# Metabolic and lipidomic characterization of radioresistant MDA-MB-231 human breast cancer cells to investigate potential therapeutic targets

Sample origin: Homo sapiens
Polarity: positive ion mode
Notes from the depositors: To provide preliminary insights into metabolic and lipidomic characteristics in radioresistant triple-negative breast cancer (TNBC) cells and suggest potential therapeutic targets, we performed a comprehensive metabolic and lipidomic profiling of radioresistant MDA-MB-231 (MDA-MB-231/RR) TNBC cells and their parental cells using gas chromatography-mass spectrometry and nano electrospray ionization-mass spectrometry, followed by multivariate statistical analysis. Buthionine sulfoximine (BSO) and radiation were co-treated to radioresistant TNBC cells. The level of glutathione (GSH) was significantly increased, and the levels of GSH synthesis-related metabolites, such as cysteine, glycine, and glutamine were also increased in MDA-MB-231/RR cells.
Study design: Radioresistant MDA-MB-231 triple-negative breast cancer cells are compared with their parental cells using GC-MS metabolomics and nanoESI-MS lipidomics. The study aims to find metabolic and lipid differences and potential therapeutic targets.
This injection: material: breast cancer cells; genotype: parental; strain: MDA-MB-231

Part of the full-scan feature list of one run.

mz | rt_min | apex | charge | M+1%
814.5 | 0.02 | 2.7e4 | - | -
1070.0 | 0.02 | 2.2e4 | - | -
538.3 | 0.02 | 2.0e4 | - | -
813.7 | 0.02 | 1.8e4 | - | -
640.8 | 0.02 | 2.3e4 | - | -
1157.2 | 0.02 | 1.8e4 | - | -
1113.7 | 0.02 | 1.8e4 | - | -
816.2 | 0.03 | 2.8e4 | - | -
706.4 | 0.03 | 2.7e4 | - | -
795.4 | 0.03 | 2.0e4 | 1 | 70
1044.1 | 0.03 | 1.9e4 | - | -
1130.8 | 0.03 | 1.7e4 | - | -
563.3 | 0.03 | 3.4e4 | - | -
1058.0 | 0.03 | 2.2e4 | - | -
730.7 | 0.03 | 1.7e4 | - | -
815.5 | 0.03 | 2.7e4 | - | -
773.9 | 0.03 | 2.1e4 | - | -
598.5 | 0.03 | 2.0e4 | - | -
625.6 | 0.03 | 2.1e4 | - | -
797.2 | 0.03 | 2.0e4 | - | -
759.2 | 0.04 | 2.1e4 | - | -
1032.1 | 0.04 | 1.8e4 | - | -
809.3 | 0.04 | 1.8e4 | - | -
806.3 | 0.04 | 1.8e4 | - | -
591.9 | 0.04 | 1.7e4 | - | -
1061.7 | 0.04 | 1.7e4 | - | -
817.9 | 0.04 | 2.9e4 | - | -
1033.4 | 0.04 | 2.5e4 | - | -
600.6 | 0.04 | 1.9e4 | - | -
744.5 | 0.04 | 1.8e4 | - | -
718.6 | 0.04 | 3.0e4 | - | -
609.6 | 0.04 | 2.9e4 | - | -
633.0 | 0.04 | 2.2e4 | - | -
1019.8 | 0.04 | 2.0e4 | - | -
769.5 | 0.04 | 2.0e4 | - | -
504.6 | 0.04 | 1.9e4 | - | -
784.1 | 0.04 | 1.9e4 | - | -
810.5 | 0.04 | 3.0e4 | - | -
1169.5 | 0.04 | 2.5e4 | 1 | 69
783.6 | 0.04 | 2.4e4 | - | -
832.6 | 0.04 | 2.3e4 | - | -
1042.8 | 0.04 | 2.1e4 | - | -
830.2 | 0.04 | 2.0e4 | - | -
1026.7 | 0.04 | 1.9e4 | - | -
1037.8 | 0.04 | 1.9e4 | - | -
766.4 | 0.04 | 1.8e4 | - | -
1040.3 | 0.04 | 1.8e4 | - | -
842.7 | 0.04 | 1.7e4 | - | -
808.9 | 0.04 | 2.8e4 | - | -
733.8 | 0.04 | 2.8e4 | - | -
627.2 | 0.04 | 2.7e4 | - | -
798.6 | 0.04 | 2.7e4 | - | -
790.4 | 0.04 | 2.3e4 | - | -
840.8 | 0.04 | 2.2e4 | - | -
614.2 | 0.04 | 2.1e4 | - | -
811.9 | 0.04 | 2.1e4 | - | -
987.4 | 0.04 | 1.9e4 | - | -
1008.4 | 0.04 | 1.9e4 | - | -
705.3 | 0.04 | 1.9e4 | - | -
622.7 | 0.04 | 1.8e4 | - | -
685.1 | 0.04 | 1.8e4 | - | -
565.3 | 0.04 | 1.8e4 | - | -
756.6 | 0.04 | 1.7e4 | - | -
1015.1 | 0.04 | 1.7e4 | - | -
685.5 | 0.04 | 1.7e4 | - | -
822.8 | 0.05 | 2.5e4 | - | -
1034.9 | 0.05 | 2.0e4 | - | -
748.5 | 0.05 | 1.9e4 | 1 | 65
670.2 | 0.05 | 1.8e4 | - | -
974.5 | 0.05 | 1.8e4 | - | -
943.6 | 0.05 | 1.8e4 | - | -
785.4 | 0.05 | 3.0e4 | - | -
795.8 | 0.05 | 2.3e4 | - | -
810.7 | 0.05 | 2.3e4 | - | -
684.1 | 0.05 | 2.2e4 | - | -
631.2 | 0.05 | 2.1e4 | - | -
1059.5 | 0.05 | 1.8e4 | - | -
897.1 | 0.05 | 1.8e4 | - | -
813.9 | 0.05 | 1.7e4 | - | -
784.6 | 0.05 | 3.2e4 | - | -
782.7 | 0.05 | 3.2e4 | - | -
1034.7 | 0.05 | 2.5e4 | - | -
895.5 | 0.05 | 2.5e4 | - | -
522.7 | 0.05 | 2.3e4 | - | -
772.4 | 0.05 | 1.8e4 | - | -
742.4 | 0.05 | 1.8e4 | - | -
812.6 | 0.05 | 1.8e4 | - | -
1128.9 | 0.05 | 1.7e4 | - | -
825.9 | 0.05 | 1.7e4 | - | -
798.9 | 0.05 | 2.9e4 | - | -
747.5 | 0.05 | 2.5e4 | - | -
1072.2 | 0.05 | 1.9e4 | - | -
793.0 | 0.05 | 1.9e4 | 1 | 78
707.4 | 0.05 | 1.8e4 | - | -
1072.7 | 0.05 | 1.7e4 | - | -
1036.8 | 0.05 | 3.0e4 | - | -
834.6 | 0.05 | 2.8e4 | - | -
799.7 | 0.05 | 2.8e4 | - | -
607.8 | 0.05 | 2.2e4 | - | -
617.0 | 0.05 | 2.0e4 | - | -
615.4 | 0.05 | 1.9e4 | - | -
577.5 | 0.05 | 1.9e4 | - | -
623.2 | 0.05 | 1.9e4 | - | -
777.1 | 0.05 | 1.8e4 | - | -
1033.3 | 0.05 | 1.8e4 | 1 | 81
983.4 | 0.05 | 1.7e4 | - | -
624.8 | 0.06 | 2.6e4 | - | -
1168.5 | 0.06 | 2.6e4 | - | -
508.7 | 0.06 | 2.6e4 | - | -
747.7 | 0.06 | 2.2e4 | - | -
775.1 | 0.06 | 2.1e4 | - | -
1073.8 | 0.06 | 2.1e4 | - | -
537.3 | 0.06 | 1.7e4 | - | -
522.7 | 0.06 | 2.2e4 | - | -
1073.3 | 0.06 | 1.8e4 | - | -
592.9 | 0.06 | 3.1e4 | - | -
814.9 | 0.06 | 2.8e4 | - | -
896.6 | 0.06 | 2.6e4 | - | -
578.0 | 0.06 | 2.6e4 | - | -
774.8 | 0.06 | 2.2e4 | - | -
730.6 | 0.06 | 2.2e4 | - | -
744.5 | 0.06 | 1.8e4 | - | -
592.6 | 0.06 | 3.3e4 | - | -
746.7 | 0.06 | 2.8e4 | - | -
593.7 | 0.06 | 2.5e4 | - | -
1042.2 | 0.06 | 2.3e4 | 1 | 66
831.4 | 0.06 | 1.9e4 | - | -
679.9 | 0.06 | 1.8e4 | - | -
1029.5 | 0.06 | 1.8e4 | 1 | 82
562.9 | 0.06 | 2.4e4 | - | -
678.3 | 0.06 | 2.0e4 | - | -
747.4 | 0.07 | 2.2e4 | - | -
590.7 | 0.07 | 1.9e4 | - | -
706.6 | 0.07 | 2.3e4 | - | -
734.2 | 0.07 | 2.1e4 | - | -
1039.1 | 0.07 | 1.8e4 | - | -
906.7 | 0.07 | 1.7e4 | - | -
595.9 | 0.07 | 2.4e4 | - | -
757.8 | 0.07 | 1.9e4 | - | -
732.1 | 0.07 | 1.8e4 | - | -
1041.2 | 0.07 | 1.7e4 | - | -
1036.8 | 0.07 | 1.7e4 | 1 | 88
564.4 | 0.07 | 2.4e4 | - | -
522.5 | 0.07 | 2.3e4 | - | -
808.7 | 0.07 | 2.7e4 | 1 | 68
532.4 | 0.07 | 2.2e4 | - | -
521.9 | 0.07 | 2.0e4 | - | -
1032.7 | 0.07 | 1.8e4 | - | -
639.8 | 0.07 | 1.8e4 | - | -
813.6 | 0.07 | 1.8e4 | - | -
612.7 | 0.07 | 1.8e4 | - | -
614.7 | 0.07 | 1.7e4 | - | -
721.7 | 0.07 | 1.7e4 | 1 | 64
780.5 | 0.07 | 1.7e4 | - | -
594.4 | 0.08 | 3.3e4 | - | -
818.2 | 0.08 | 2.7e4 | - | -
576.4 | 0.08 | 2.3e4 | - | -
744.5 | 0.08 | 1.9e4 | - | -
811.6 | 0.08 | 1.9e4 | - | -
821.4 | 0.08 | 2.3e4 | - | -
959.8 | 0.08 | 1.9e4 | - | -
685.1 | 0.08 | 1.9e4 | - | -
752.5 | 0.08 | 1.8e4 | - | -
792.5 | 0.08 | 1.7e4 | - | -
596.1 | 0.08 | 2.3e4 | - | -
1043.5 | 0.08 | 1.8e4 | - | -
835.4 | 0.08 | 1.8e4 | - | -
835.7 | 0.08 | 1.7e4 | - | -
1127.3 | 0.08 | 1.7e4 | - | -
1070.1 | 0.08 | 2.0e4 | - | -
828.6 | 0.08 | 1.8e4 | - | -
1027.7 | 0.08 | 1.7e4 | - | -
720.3 | 0.08 | 3.5e4 | - | -
610.2 | 0.09 | 3.4e4 | - | -
613.1 | 0.09 | 2.3e4 | - | -
784.5 | 0.09 | 2.9e4 | - | -
627.4 | 0.09 | 2.2e4 | 1 | 55
622.9 | 0.09 | 2.0e4 | - | -
822.5 | 0.09 | 1.8e4 | - | -
706.6 | 0.09 | 2.1e4 | - | -
504.6 | 0.09 | 1.8e4 | - | -
625.8 | 0.09 | 1.7e4 | - | -
1014.3 | 0.09 | 2.4e4 | 1 | 56
746.4 | 0.09 | 2.3e4 | - | -
810.5 | 0.09 | 2.2e4 | - | -
1037.7 | 0.09 | 1.8e4 | - | -
831.6 | 0.10 | 2.3e4 | - | -
806.6 | 0.10 | 2.0e4 | - | -
984.6 | 0.10 | 1.7e4 | - | -
1056.0 | 0.10 | 1.9e4 | 1 | 58
684.0 | 0.10 | 1.8e4 | - | -
608.4 | 0.10 | 3.2e4 | - | -
609.9 | 0.10 | 3.0e4 | - | -
609.2 | 0.10 | 3.0e4 | - | -
814.1 | 0.10 | 1.7e4 | - | -
817.8 | 0.11 | 2.8e4 | - | -
835.7 | 0.11 | 2.2e4 | - | -
679.9 | 0.11 | 2.0e4 | - | -
799.2 | 0.11 | 2.0e4 | - | -
782.2 | 0.11 | 1.7e4 | - | -
